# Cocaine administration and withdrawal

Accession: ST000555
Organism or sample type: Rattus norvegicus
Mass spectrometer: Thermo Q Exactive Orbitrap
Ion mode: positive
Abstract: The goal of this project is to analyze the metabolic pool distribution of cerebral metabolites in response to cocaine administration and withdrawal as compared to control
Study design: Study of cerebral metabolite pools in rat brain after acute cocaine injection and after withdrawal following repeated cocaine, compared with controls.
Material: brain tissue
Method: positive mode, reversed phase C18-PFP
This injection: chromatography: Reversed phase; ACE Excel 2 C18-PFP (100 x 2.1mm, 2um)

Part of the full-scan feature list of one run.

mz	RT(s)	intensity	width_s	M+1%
488.4	68	1.6e5	2	-
656.4	68	1.5e5	2	33
992.6	68	1.4e5	2	49
150.1	69	2.2e6	2	9
198.1	69	4.0e5	2	14
102.2	69	3.4e5	9	-
990.9	69	3.4e5	4	41
280.1	70	2.2e6	2	14
123.1	70	2.4e5	2	-
230.2	70	2.2e5	1	15
149.2	70	1.4e5	3	-
137.1	70	1.3e6	2	8
114.2	70	5.8e5	2	10
93.1	71	1.1e6	3	4
286.4	73	2.1e5	2	-
282.2	73	2.2e5	2	16
166.1	74	3.1e5	2	21
658.0	74	2.0e5	2	54
666.4	74	1.3e5	2	-
747.4	75	2.4e5	3	70
316.2	75	5.7e5	2	17
747.7	75	3.7e5	2	-
738.9	75	3.3e5	3	-
739.6	75	2.3e5	3	9
837.2	75	3.1e5	2	39
829.3	75	2.8e5	2	-
756.3	75	2.6e5	3	-
346.1	75	1.8e5	2	19
828.7	76	4.6e5	3	29
999.2	76	1.3e5	2	-
909.7	76	4.1e5	2	55
901.1	76	3.2e5	2	17
918.2	76	2.5e5	2	44
991.4	76	1.9e5	3	-
982.7	76	1.6e5	3	-
202.2	77	3.7e5	2	16
990.7	77	2.2e5	2	25
981.9	77	1.6e5	3	40
312.1	77	1.6e5	3	19
153.1	77	4.7e5	2	9
124.1	77	4.3e5	2	-
259.0	77	3.7e5	2	13
348.1	77	2.3e5	2	16
139.0	77	2.0e5	3	-
147.1	77	1.5e5	3	-
391.1	78	3.1e5	2	16
107.1	78	2.6e5	2	6
332.0	78	1.9e5	5	22
221.1	78	1.7e5	2	-
130.1	78	5.9e5	3	10
225.1	78	4.8e6	2	10
223.1	78	2.4e5	2	-
387.2	78	2.3e5	2	18
162.0	78	1.8e5	3	-
353.7	78	1.6e5	2	21
241.2	79	4.1e5	11	-
233.2	80	4.2e5	2	15
374.2	80	2.9e5	2	-
190.2	80	1.6e5	2	-
488.7	80	9.2e5	2	20
429.1	80	3.4e5	1	-
375.0	80	1.4e5	2	-
186.1	81	6.4e6	2	10
429.8	81	1.0e6	2	20
371.0	81	1.5e5	2	22
245.1	81	1.6e6	3	12
182.1	81	5.7e5	2	13
326.2	82	1.9e5	2	24
118.2	82	7.0e5	3	-
196.1	83	5.9e5	2	12
386.9	83	3.4e5	2	-
181.2	83	1.5e5	6	-
174.2	83	1.7e5	2	-
119.1	84	5.3e5	2	6
136.1	84	2.8e5	2	-
238.1	84	1.1e6	2	13
386.0	85	2.5e5	2	23
145.2	85	7.3e5	6	-
164.1	86	1.8e5	2	19
135.0	86	2.4e5	2	-
152.1	86	1.9e5	2	-
312.7	87	4.3e5	2	-
468.3	87	4.1e5	2	-
469.0	87	2.1e5	2	10
423.9	88	2.1e5	3	15
406.8	88	1.6e5	2	20
537.9	88	4.6e5	2	23
252.1	88	3.3e5	2	19
132.1	88	2.9e7	2	6
262.8	88	1.1e6	2	14
86.2	88	2.4e5	2	9
262.1	88	2.2e5	2	-
276.0	88	2.0e5	3	14
288.3	89	1.5e5	2	-
284.1	90	1.7e6	1	12
551.8	90	1.2e6	2	24
551.1	90	2.1e5	2	-
536.8	90	3.5e6	2	21
269.0	90	3.2e6	2	12
135.1	91	2.6e7	2	8
